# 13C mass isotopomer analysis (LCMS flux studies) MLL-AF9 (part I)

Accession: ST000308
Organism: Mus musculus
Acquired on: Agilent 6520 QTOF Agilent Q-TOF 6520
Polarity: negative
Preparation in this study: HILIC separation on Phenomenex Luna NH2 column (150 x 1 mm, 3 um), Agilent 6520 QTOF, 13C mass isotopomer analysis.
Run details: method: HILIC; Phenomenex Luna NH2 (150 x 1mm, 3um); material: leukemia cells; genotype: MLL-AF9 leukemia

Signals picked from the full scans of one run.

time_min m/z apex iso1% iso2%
2.27 467.173 4.0e3 - -
2.27 712.616 3.6e3 - -
2.27 575.117 3.1e3 - -
2.27 392.826 3.1e3 - -
2.27 754.564 3.0e3 - -
2.27 383.066 3.0e3 - -
2.27 422.794 2.9e3 - -
2.27 615.547 2.7e3 - -
2.27 616.553 2.6e3 - -
2.27 997.010 2.1e3 - -
2.27 386.832 2.1e3 - -
2.27 714.619 1.8e3 - -
2.27 553.191 1.8e3 - -
2.27 589.485 1.6e3 - -
2.27 718.597 1.4e3 - -
2.27 573.108 1.4e3 - -
2.27 116.929 1.3e3 - -
2.27 361.118 1.3e3 - -
2.29 695.173 5.3e3 50 62
2.29 635.485 4.4e3 - -
2.29 640.575 4.1e3 - -
2.29 424.789 3.8e3 - -
2.29 455.063 3.2e3 - -
2.29 589.168 2.9e3 - -
2.29 469.118 2.8e3 - -
2.29 700.595 2.8e3 - -
2.29 249.159 2.7e3 - -
2.29 385.064 2.5e3 - -
2.29 577.124 2.3e3 - -
2.29 713.597 2.2e3 - -
2.29 591.168 1.4e3 - -
2.29 619.498 1.3e3 - -
2.30 659.197 3.8e3 - -
2.30 455.326 3.0e3 - -
2.30 539.140 2.9e3 - -
2.30 211.079 2.8e3 - -
2.30 470.314 2.2e3 - -
2.30 360.119 2.1e3 - -
2.30 247.052 2.0e3 - -
2.30 134.894 1.6e3 - -
